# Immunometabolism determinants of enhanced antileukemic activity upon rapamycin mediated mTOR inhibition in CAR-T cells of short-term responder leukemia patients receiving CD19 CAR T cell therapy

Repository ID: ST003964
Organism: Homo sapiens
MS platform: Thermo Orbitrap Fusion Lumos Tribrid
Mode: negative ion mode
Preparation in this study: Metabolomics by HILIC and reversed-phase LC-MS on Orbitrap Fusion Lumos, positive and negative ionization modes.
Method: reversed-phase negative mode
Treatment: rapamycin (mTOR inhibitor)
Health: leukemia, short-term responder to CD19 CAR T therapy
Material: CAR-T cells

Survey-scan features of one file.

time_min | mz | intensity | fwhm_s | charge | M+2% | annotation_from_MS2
11.96 | 116.9285 | 3.3e6 | 2 | - | - |
11.98 | 228.9909 | 1.3e6 | 15 | - | - |
12.01 | 116.9285 | 3.4e6 | 5 | - | - |
12.01 | 259.0010 | 1.4e6 | 67 | 1 | - |
12.03 | 180.9895 | 7.4e5 | 46 | - | - |
12.05 | 215.1287 | 3.7e6 | 5 | 1 | - | C11H19O4-
12.08 | 247.0008 | 1.4e6 | 19 | 1 | - |
12.09 | 112.9856 | 3.5e6 | 12 | - | - | C2F3O2-
12.18 | 116.9285 | 3.8e6 | 3 | - | - |
12.18 | 112.9856 | 3.5e6 | 3 | - | - |
12.21 | 242.1762 | 1.0e7 | 4 | 1 | 1 | C13H24NO3-
12.27 | 116.9285 | 4.3e6 | 8 | - | - |
12.30 | 279.0071 | 1.9e6 | 8 | 1 | - |
12.34 | 274.9952 | 7.5e5 | 86 | - | - |
12.39 | 223.0000 | 1.2e6 | 31 | - | - | C6H2F7O-
12.42 | 246.9812 | 1.5e6 | 7 | - | - |
12.42 | 321.0175 | 7.2e5 | 88 | - | - |
12.43 | 229.1445 | 2.2e6 | 5 | 1 | - |
12.44 | 273.0166 | 1.1e6 | 66 | 1 | - |
12.45 | 116.9285 | 4.5e6 | 8 | - | - |
12.45 | 303.2178 | 8.3e5 | 4 | 1 | - |
12.46 | 112.9856 | 3.8e6 | 8 | - | - | C2F3O2-
12.46 | 192.9894 | 1.1e6 | 56 | - | - |
12.48 | 281.1756 | 1.1e6 | 4 | 1 | - |
12.48 | 325.1657 | 8.2e5 | 6 | 1 | - |
12.50 | 264.9914 | 3.3e6 | 8 | 1 | - |
12.50 | 238.9948 | 1.1e6 | 19 | - | - |
12.50 | 218.9884 | 1.0e6 | 15 | - | - |
12.51 | 260.9972 | 7.6e5 | 31 | - | - |
12.52 | 220.9843 | 8.0e5 | 24 | - | - |
12.54 | 112.9856 | 4.2e6 | 28 | - | - | C2F3O2-
12.56 | 296.9979 | 2.3e6 | 7 | 1 | - |
12.56 | 268.9853 | 7.6e5 | 9 | - | - |
12.60 | 116.9285 | 5.1e6 | 9 | - | - |
12.60 | 339.0080 | 1.3e6 | 66 | - | - |
12.60 | 186.9988 | 8.1e5 | 55 | - | - |
12.63 | 116.9285 | 5.1e6 | 4 | - | - |
12.65 | 303.0073 | 8.8e5 | 57 | - | - |
12.65 | 324.9923 | 7.9e5 | 66 | - | - |
12.67 | 265.1477 | 3.1e6 | 39 | - | - | C12H26O4S [M-H]-
12.67 | 278.9877 | 1.2e6 | 9 | - | - |
12.69 | 305.0230 | 1.1e6 | 58 | - | - |
12.70 | 207.1026 | 9.6e5 | 4 | 1 | - |
12.72 | 229.0093 | 7.9e5 | 28 | - | - |
12.73 | 329.0043 | 9.4e5 | 25 | - | - |
12.73 | 297.0472 | 8.6e5 | 4 | 1 | - |
12.75 | 276.9914 | 1.1e6 | 65 | - | - |
12.76 | 214.9937 | 8.8e5 | 39 | - | - |
12.78 | 291.0073 | 2.0e6 | 56 | 1 | - |
12.78 | 193.0870 | 1.6e6 | 4 | 1 | - |
12.79 | 243.1601 | 2.6e6 | 5 | 1 | - | C13H23O4-
12.79 | 240.9906 | 2.3e6 | 6 | 1 | - |
12.80 | 285.2070 | 3.0e6 | 9 | 1 | - |
12.81 | 283.0009 | 1.1e6 | 53 | - | - |
12.83 | 319.0019 | 1.0e6 | 64 | - | - |
12.83 | 287.0125 | 8.9e5 | 44 | - | - |
12.84 | 267.0062 | 7.0e5 | 69 | - | - |
12.85 | 256.9854 | 3.3e6 | 5 | 1 | 30 |
12.86 | 361.0102 | 1.1e6 | 63 | - | - |
12.88 | 305.0034 | 1.4e6 | 35 | - | - |
12.88 | 253.1445 | 8.7e5 | 4 | - | - |
12.89 | 337.0293 | 1.1e6 | 46 | - | - |
12.91 | 116.9285 | 6.1e6 | 3 | - | - |
12.91 | 272.9969 | 8.9e5 | 44 | - | - |
12.92 | 356.9987 | 1.5e6 | 46 | - | - |
12.92 | 320.9980 | 1.2e6 | 29 | - | - |
12.92 | 316.9866 | 7.1e5 | 21 | - | - |
12.93 | 300.9918 | 1.1e6 | 53 | - | - |
12.95 | 281.0031 | 7.9e5 | 22 | - | - |
12.99 | 331.2490 | 5.3e6 | 4 | 1 | - |
12.99 | 262.9946 | 7.2e5 | 73 | - | - |
13.00 | 323.0136 | 1.8e6 | 58 | - | - |
13.00 | 314.9887 | 1.8e6 | 4 | - | - |
13.00 | 284.9969 | 9.9e5 | 49 | - | - |
13.00 | 335.0137 | 8.2e5 | 52 | - | - |
13.00 | 333.0176 | 7.6e5 | 83 | - | - |
13.01 | 447.1344 | 1.1e6 | 11 | 1 | - |
13.01 | 315.0075 | 7.3e5 | 59 | - | - |
13.03 | 116.9285 | 6.6e6 | 11 | - | - |
13.03 | 311.1688 | 1.3e6 | 69 | - | - | C17H27O3S-
13.03 | 283.1913 | 7.3e5 | 37 | - | - |
13.04 | 274.9759 | 1.9e6 | 4 | - | - |
13.07 | 346.9948 | 9.3e5 | 26 | - | - |
13.08 | 379.0008 | 1.1e6 | 58 | - | - |
13.12 | 309.1710 | 1.9e6 | 5 | 1 | - |
13.12 | 338.9885 | 1.0e6 | 24 | - | - |
13.12 | 332.9982 | 9.2e5 | 64 | - | - |
13.12 | 365.0236 | 7.3e5 | 72 | - | - |
13.13 | 257.1758 | 1.0e6 | 5 | - | - |
13.14 | 293.1761 | 9.2e6 | 4 | 1 | - |
13.14 | 236.1054 | 2.7e6 | 4 | 1 | - |
13.14 | 221.1547 | 1.8e6 | 4 | 1 | - |
13.14 | 279.1598 | 1.1e6 | 5 | 1 | - |
13.14 | 361.1633 | 8.7e5 | 4 | - | - |
13.15 | 374.9892 | 1.1e6 | 31 | - | - |
13.17 | 308.9980 | 1.7e6 | 58 | - | - |
13.17 | 207.1390 | 3.2e6 | 6 | 1 | - |
13.17 | 191.1078 | 2.0e6 | 5 | 1 | - |
13.17 | 355.0197 | 1.7e6 | 58 | - | - |
13.17 | 325.0097 | 1.2e6 | 26 | - | - |
13.17 | 367.0196 | 7.0e5 | 68 | - | - |
13.18 | 116.9285 | 7.0e6 | 6 | - | - |
13.18 | 353.0041 | 9.5e5 | 64 | - | - |
13.18 | 353.0238 | 7.4e5 | 71 | - | - |
13.21 | 374.2447 | 2.7e6 | 4 | 1 | - |
13.21 | 341.0040 | 1.8e6 | 98 | - | - |
13.21 | 420.2506 | 1.2e6 | 4 | 1 | - |
13.21 | 369.0353 | 8.2e5 | 52 | - | - |
13.22 | 357.0161 | 8.4e5 | 33 | - | - |
13.23 | 298.9943 | 8.5e5 | 14 | - | - |
13.23 | 204.9893 | 7.8e5 | 52 | - | - |
13.24 | 370.9947 | 9.2e5 | 42 | - | - |
13.25 | 309.1710 | 1.7e6 | 4 | 1 | - |
13.26 | 317.0038 | 8.7e5 | 55 | - | - |
13.26 | 365.0043 | 8.0e5 | 60 | - | - |
13.27 | 337.0098 | 1.1e6 | 38 | - | - |
13.27 | 395.2437 | 9.5e5 | 4 | 1 | - |
13.27 | 397.0107 | 8.9e5 | 51 | - | - |
13.28 | 411.0079 | 8.3e5 | 63 | - | - |
13.30 | 116.9285 | 7.1e6 | 4 | - | - |
13.31 | 285.2070 | 1.0e6 | 7 | 1 | - | C16H29O4-
13.32 | 350.9888 | 7.1e5 | 45 | - | - |
13.32 | 322.9942 | 1.2e6 | 34 | - | - |
13.34 | 343.0004 | 1.0e6 | 27 | - | - |
13.36 | 331.0015 | 7.1e5 | 72 | - | - |
13.36 | 239.1289 | 2.2e6 | 4 | 1 | - | C13H19O4-
13.37 | 195.1390 | 1.1e6 | 4 | - | - |
13.37 | 385.0104 | 7.8e5 | 69 | - | - |
13.38 | 363.0075 | 8.7e5 | 53 | - | - |
13.39 | 116.9285 | 7.8e6 | 6 | - | - |
13.39 | 377.0044 | 7.7e5 | 52 | - | - |
13.40 | 375.0068 | 8.9e5 | 40 | - | - |
13.41 | 381.0174 | 8.0e5 | 99 | - | - |
13.43 | 415.0018 | 1.0e6 | 45 | - | - |
13.43 | 417.0172 | 1.0e6 | 51 | - | - |
13.43 | 403.0015 | 7.9e5 | 52 | - | - |
13.43 | 395.0139 | 7.6e5 | 62 | - | - |
13.43 | 443.0144 | 7.5e5 | 66 | - | - |
13.44 | 355.0003 | 1.3e6 | 33 | - | - |
13.44 | 387.0259 | 1.1e6 | 68 | - | - |
13.44 | 407.0141 | 7.2e5 | 55 | - | - |
13.45 | 313.2386 | 1.4e6 | 6 | 1 | - |
13.46 | 431.1840 | 8.2e6 | 4 | 1 | 4 |
13.46 | 421.1555 | 8.5e5 | 4 | - | - |
13.47 | 394.9952 | 7.2e5 | 52 | - | - |
13.48 | 293.1762 | 3.3e6 | 4 | 1 | - | C17H25O4-
13.48 | 285.2070 | 1.7e6 | 5 | 1 | - |
13.49 | 382.9952 | 7.6e5 | 55 | - | - |
13.49 | 475.0205 | 7.1e5 | 62 | - | - |
13.50 | 116.9285 | 8.4e6 | 4 | - | - |
13.50 | 194.0823 | 3.9e6 | 4 | 1 | - |
13.51 | 409.0114 | 7.2e5 | 53 | - | - |
13.53 | 435.0077 | 1.0e6 | 51 | - | - |
13.53 | 447.0082 | 8.1e5 | 56 | - | - |
13.55 | 392.9982 | 7.9e5 | 48 | - | - |
13.55 | 449.0235 | 7.4e5 | 59 | - | - |
13.57 | 429.0174 | 7.1e5 | 57 | - | - |
13.58 | 419.0140 | 8.2e5 | 46 | - | - |
13.62 | 372.9912 | 7.1e5 | 35 | - | - |
13.64 | 655.1481 | 2.3e6 | 4 | 1 | - |
13.66 | 467.0139 | 8.1e5 | 52 | - | - |
13.67 | 116.9285 | 9.2e6 | 11 | - | - |
13.67 | 452.9985 | 8.0e5 | 46 | - | - |
13.68 | 437.0047 | 8.4e5 | 48 | - | - |
13.74 | 432.9924 | 7.3e5 | 47 | - | - |
13.75 | 116.9285 | 8.8e6 | 4 | - | - |
13.78 | 485.0045 | 7.0e5 | 46 | - | - |
13.98 | 116.9285 | 9.9e6 | 12 | - | - |
14.01 | 524.2781 | 2.4e6 | 4 | 1 | - | LPE 22:6, C27H44NO7P [M-H]-
14.07 | 500.2783 | 5.8e6 | 4 | 1 | 4 |
14.09 | 239.0674 | 8.6e5 | 4 | - | - |
14.10 | 116.9285 | 1.0e7 | 7 | - | - |
14.14 | 297.1531 | 7.3e5 | 32 | - | - |
14.20 | 526.2938 | 1.7e6 | 5 | 1 | - | LPE 22:5, C27H46NO7P [M-H]-
14.22 | 233.1547 | 1.6e6 | 4 | 1 | - |
14.23 | 286.9439 | 7.7e5 | 5 | - | - |
14.23 | 288.9410 | 7.6e5 | 5 | - | - |
14.25 | 327.2542 | 1.1e6 | 6 | - | - |
14.26 | 221.1547 | 1.9e6 | 4 | 1 | - |
14.26 | 830.5914 | 1.3e6 | 86 | - | - | PC 36:2, C44H84NO8P [M+HCOO]-
14.34 | 826.5603 | 1.9e6 | 82 | 1 | - |
14.34 | 804.5755 | 9.6e5 | 93 | - | - |
14.34 | 776.5449 | 8.7e5 | 78 | - | - |
14.35 | 297.2437 | 7.2e5 | 5 | - | - |
14.42 | 116.9285 | 1.1e7 | 17 | - | - |
14.48 | 116.9285 | 1.0e7 | 8 | - | - |
14.50 | 831.5949 | 7.5e5 | 79 | - | - |
14.53 | 372.1429 | 8.8e5 | 43 | 1 | - |
14.58 | 116.9285 | 1.1e7 | 27 | - | - |
14.63 | 528.3096 | 1.3e6 | 4 | 1 | - | LPE 22:4, C27H48NO7P [M-H]-
14.63 | 478.2941 | 8.3e5 | 5 | 1 | - |
14.65 | 250.1448 | 3.1e6 | 3 | 1 | - |
14.82 | 249.1496 | 1.2e6 | 4 | - | - | C15H21O3-
14.93 | 223.0284 | 7.1e5 | 5 | - | - |
14.94 | 369.3010 | 1.4e6 | 5 | 1 | - |
15.00 | 766.5394 | 1.0e6 | 43 | 1 | - |
15.07 | 339.2906 | 9.7e5 | 5 | 1 | - |
15.11 | 116.9285 | 1.0e7 | 10 | - | - |
15.19 | 293.1793 | 2.9e6 | 63 | - | - | C14H29O4S-
15.30 | 116.9285 | 1.1e7 | 5 | - | - |
15.36 | 116.9285 | 1.1e7 | 2 | - | - |
15.42 | 116.9285 | 1.1e7 | 3 | - | - |
15.43 | 321.2107 | 1.1e6 | 73 | - | - | C16H33O4S-
15.51 | 182.9886 | 1.3e7 | 174 | - | - | C3HF6O2-
15.51 | 116.9285 | 1.1e7 | 5 | - | - |
15.51 | 144.9234 | 7.4e6 | 29 | - | - |
15.57 | 228.9940 | 3.3e6 | 151 | - | - | C4H3F6O4-
15.57 | 411.3483 | 1.4e6 | 6 | 1 | - |
15.61 | 116.9285 | 1.2e7 | 6 | - | - |
15.61 | 144.9235 | 8.0e6 | 6 | - | - |
15.65 | 465.4314 | 7.9e5 | 7 | 1 | - |
15.66 | 144.9235 | 8.7e6 | 6 | - | - |
15.66 | 115.9207 | 6.6e6 | 40 | - | - |
15.66 | 134.8946 | 1.2e6 | 9 | - | - |
15.66 | 173.0455 | 9.9e5 | 89 | - | - |
15.67 | 117.9286 | 1.5e6 | 206 | - | - |
15.68 | 116.9285 | 1.3e7 | 6 | - | - |
15.73 | 298.9431 | 1.2e7 | 21 | 1 | 4 |
15.74 | 381.3375 | 1.1e6 | 7 | 1 | - |
15.76 | 239.0597 | 7.6e5 | 5 | - | - |
15.82 | 116.9285 | 1.0e7 | 5 | - | - |
15.82 | 144.9234 | 8.5e6 | 6 | - | - |
15.88 | 144.9234 | 8.8e6 | 3 | - | - |
15.92 | 326.9888 | 1.0e6 | 96 | - | - |
15.94 | 115.9207 | 6.9e6 | 8 | - | - |
15.99 | 116.9285 | 1.3e7 | 7 | - | - |
15.99 | 144.9235 | 1.1e7 | 7 | - | - |
15.99 | 100.9336 | 9.5e6 | 61 | - | - |
15.99 | 115.9207 | 8.3e6 | 32 | - | - |
15.99 | 132.9234 | 5.3e6 | 60 | - | - |
15.99 | 145.9236 | 1.3e6 | 53 | - | - |
15.99 | 101.9338 | 1.1e6 | 62 | - | - |
16.01 | 451.0391 | 8.0e5 | 101 | - | - |
16.07 | 209.0041 | 7.3e5 | 91 | - | - |
16.08 | 241.0105 | 9.7e5 | 94 | - | - |
16.11 | 415.0210 | 9.7e5 | 111 | - | - |
16.11 | 419.0327 | 9.6e5 | 101 | - | - |
16.11 | 273.0165 | 7.4e5 | 94 | - | - |
16.13 | 405.0169 | 2.1e6 | 94 | 1 | - |
16.13 | 358.9948 | 2.0e6 | 85 | - | - |
16.13 | 259.0009 | 9.3e5 | 99 | - | - |
16.14 | 373.0103 | 1.8e6 | 219 | - | - |
16.16 | 383.0140 | 1.2e6 | 111 | - | - |
16.16 | 291.0073 | 9.8e5 | 101 | - | - |
16.29 | 453.3953 | 9.1e5 | 6 | 1 | - |
16.30 | 391.0011 | 2.2e6 | 90 | - | - |
16.43 | 351.0077 | 1.2e6 | 104 | - | - |
16.43 | 380.9983 | 7.9e5 | 106 | - | - |
16.51 | 325.1843 | 2.6e6 | 31 | - | - | C18H29O3S-
16.51 | 423.3846 | 1.3e6 | 6 | 1 | - |
16.51 | 370.9948 | 7.9e5 | 94 | - | - |
16.52 | 307.0000 | 1.1e6 | 85 | - | - |
16.53 | 401.0052 | 1.6e6 | 95 | - | - |
16.53 | 322.9941 | 8.7e5 | 102 | - | - |
16.53 | 513.0183 | 7.6e5 | 100 | - | - |
16.54 | 423.0078 | 2.4e6 | 64 | - | - |
16.54 | 403.0207 | 1.0e6 | 89 | - | - |
16.55 | 386.9895 | 1.1e6 | 82 | - | - |
16.55 | 355.0004 | 8.5e5 | 94 | - | - |
16.57 | 389.0049 | 1.3e6 | 89 | - | - |
16.57 | 403.0016 | 8.6e5 | 90 | - | - |
16.57 | 447.0275 | 9.4e5 | 106 | - | - |
16.57 | 367.0018 | 9.3e5 | 94 | - | - |
16.57 | 286.9931 | 8.3e5 | 81 | - | - |
16.57 | 382.9954 | 7.6e5 | 64 | - | - |
16.57 | 144.9918 | 7.1e5 | 93 | - | - |
16.60 | 350.9888 | 7.2e5 | 66 | - | - |
16.60 | 431.0151 | 9.6e5 | 91 | - | - |
16.60 | 406.9962 | 9.3e5 | 82 | - | - |
16.60 | 384.9930 | 9.1e5 | 66 | - | - |
16.60 | 537.0174 | 7.8e5 | 115 | - | - |
16.61 | 368.9985 | 1.4e6 | 97 | - | - |
16.61 | 324.9919 | 9.3e5 | 94 | - | - |
16.61 | 336.9922 | 8.5e5 | 105 | - | - |
16.61 | 334.9950 | 7.9e5 | 100 | - | - |
16.61 | 430.9960 | 7.2e5 | 94 | - | - |
16.61 | 435.0272 | 7.1e5 | 90 | - | - |
16.61 | 302.9879 | 7.1e5 | 92 | - | - |
16.62 | 339.1999 | 1.3e6 | 26 | - | - |
16.62 | 344.9969 | 7.5e5 | 33 | - | - |
16.62 | 466.9964 | 7.4e5 | 76 | - | - |
16.63 | 311.1688 | 3.2e6 | 22 | - | - | C17H27O3S-
16.63 | 418.9961 | 1.5e6 | 65 | - | - |
16.63 | 437.0233 | 1.5e6 | 103 | - | - |
16.63 | 465.0178 | 1.5e6 | 92 | - | - |
16.63 | 439.0024 | 1.0e6 | 73 | - | - |
16.63 | 399.0083 | 1.0e6 | 96 | - | - |
16.63 | 376.9855 | 9.8e5 | 36 | - | - |
16.63 | 435.0079 | 9.5e5 | 88 | - | - |
16.63 | 499.0028 | 8.6e5 | 54 | - | - |
16.64 | 356.9984 | 1.9e6 | 35 | - | - |
16.64 | 413.0053 | 8.1e5 | 104 | - | - |
16.64 | 374.9894 | 7.8e5 | 94 | - | - |
16.65 | 421.0117 | 1.3e6 | 76 | - | - |
16.67 | 455.0140 | 1.9e6 | 36 | - | - |
16.67 | 433.0116 | 1.6e6 | 100 | - | - |
16.67 | 469.0295 | 1.3e6 | 98 | - | - |
16.67 | 449.0060 | 1.0e6 | 81 | - | - |
16.67 | 505.0112 | 9.7e5 | 107 | - | - |
16.67 | 471.0086 | 9.0e5 | 69 | - | - |
16.67 | 485.0244 | 8.8e5 | 73 | - | - |
16.67 | 463.0219 | 7.9e5 | 103 | - | - |
16.67 | 533.0052 | 7.0e5 | 97 | - | - |
16.68 | 265.1478 | 3.0e6 | 63 | 1 | - | C12H26O4S [M-H]-
16.68 | 408.9923 | 1.2e6 | 36 | - | - |
16.68 | 497.0242 | 1.2e6 | 92 | - | - |
16.68 | 440.9985 | 1.2e6 | 36 | - | - |
16.68 | 473.0048 | 1.1e6 | 86 | - | - |
16.68 | 371.0140 | 1.1e6 | 91 | - | - |
16.68 | 416.9996 | 9.9e5 | 83 | - | - |
16.68 | 453.0181 | 9.8e5 | 82 | - | - |
16.68 | 519.0265 | 9.4e5 | 124 | - | - |
16.68 | 481.0122 | 9.4e5 | 90 | - | - |
16.68 | 461.0060 | 8.8e5 | 76 | - | - |
16.68 | 445.0117 | 8.6e5 | 94 | - | - |
16.68 | 503.0151 | 8.3e5 | 74 | - | - |
16.68 | 280.9837 | 7.9e5 | 28 | - | - |
16.68 | 479.0336 | 7.5e5 | 100 | - | - |
16.69 | 547.0210 | 9.0e5 | 102 | - | - |
16.69 | 579.0273 | 7.2e5 | 102 | - | - |
16.71 | 451.0023 | 1.6e6 | 64 | - | - |
16.71 | 515.0144 | 1.1e6 | 38 | - | - |
16.71 | 463.0024 | 7.8e5 | 91 | - | - |
16.71 | 477.0178 | 7.3e5 | 98 | - | - |
16.72 | 500.9990 | 8.1e5 | 87 | - | - |
16.72 | 529.0304 | 7.5e5 | 98 | - | - |
16.72 | 112.9856 | 8.5e6 | 217 | - | - | C2F3O2-
16.72 | 487.0202 | 1.4e6 | 102 | - | - |
16.72 | 565.0113 | 7.1e5 | 98 | - | - |
16.74 | 483.0083 | 1.5e6 | 36 | - | - |
16.74 | 316.9480 | 1.1e6 | 19 | - | - |
16.74 | 501.0359 | 9.0e5 | 101 | - | - |
16.74 | 468.9925 | 8.9e5 | 35 | - | - |
16.74 | 493.0120 | 7.5e5 | 95 | - | - |
16.74 | 495.0084 | 7.4e5 | 94 | - | - |
16.82 | 248.9604 | 1.3e6 | 20 | - | - |
16.88 | 396.8910 | 7.8e5 | 7 | - | - |
16.90 | 328.9038 | 1.1e6 | 9 | - | - |
16.90 | 260.9162 | 9.3e5 | 11 | - | - |
16.90 | 192.9288 | 3.4e6 | 11 | - | - |
16.92 | 158.9786 | 2.2e6 | 8 | 1 | 14 |
16.93 | 146.9234 | 2.5e6 | 9 | - | - |
16.93 | 340.8594 | 1.8e6 | 6 | - | - |
16.93 | 342.8549 | 1.4e6 | 7 | - | - |
16.93 | 194.9243 | 1.4e6 | 10 | - | - |
16.93 | 148.9188 | 1.0e6 | 10 | - | - |
16.93 | 102.9336 | 8.0e5 | 9 | - | - |
16.93 | 306.9093 | 7.6e5 | 6 | - | - |
16.97 | 174.9561 | 7.1e6 | 14 | - | - |
16.97 | 322.8869 | 1.3e6 | 7 | - | - |
16.98 | 173.9262 | 7.4e5 | 17 | - | - |
16.99 | 304.9142 | 7.3e5 | 8 | - | - |
17.01 | 242.9435 | 1.0e6 | 15 | - | - |
17.03 | 116.9285 | 5.7e6 | 17 | - | - |
17.07 | 830.5910 | 7.8e5 | 29 | 1 | - | PC 36:2, C44H84NO8P [M+HCOO]-
17.07 | 826.5602 | 7.1e5 | 27 | 1 | - |
17.15 | 231.9317 | 1.2e6 | 38 | - | - |
17.62 | 112.9856 | 2.5e6 | 4 | - | - | C2F3O2-
17.76 | 145.9309 | 1.2e6 | 35 | - | - |
17.83 | 215.8685 | 2.4e6 | 64 | 1 | 62 |
17.83 | 125.8732 | 7.9e5 | 48 | - | - |
17.89 | 146.9660 | 1.6e6 | 12 | - | - |
17.91 | 243.8993 | 1.1e6 | 5 | - | - |
17.91 | 252.9163 | 7.8e5 | 9 | 1 | - |
17.92 | 144.9235 | 9.0e5 | 14 | - | - |
17.93 | 115.9208 | 9.8e5 | 13 | 1 | - |
17.96 | 205.8398 | 4.0e6 | 9 | 1 | 93 |
17.96 | 209.8338 | 1.2e6 | 11 | - | - |
17.96 | 201.8021 | 1.0e6 | 6 | - | - |
17.96 | 255.8223 | 9.4e5 | 6 | - | - |
17.96 | 257.8193 | 9.4e5 | 6 | - | - |
17.97 | 197.8081 | 1.0e7 | 6 | 1 | 48 |
17.97 | 195.8112 | 8.5e6 | 6 | - | - |
17.98 | 116.9285 | 1.9e7 | 8 | 1 | 3 |
17.98 | 117.9286 | 2.3e6 | 8 | 1 | - |
17.98 | 216.8538 | 1.2e6 | 6 | - | - |
17.98 | 114.9342 | 9.2e5 | 8 | - | - |
17.98 | 134.8947 | 8.0e5 | 11 | - | - |
17.98 | 261.8509 | 7.5e5 | 12 | - | - |
18.00 | 222.8300 | 7.5e5 | 8 | - | - |
18.01 | 243.8994 | 7.7e5 | 4 | - | - |
18.11 | 112.9856 | 3.5e6 | 47 | - | - | C2F3O2-
18.18 | 144.9919 | 7.3e5 | 26 | 1 | - |
18.24 | 225.8974 | 1.8e6 | 62 | - | - |
18.33 | 352.8536 | 9.5e5 | 66 | 1 | - |
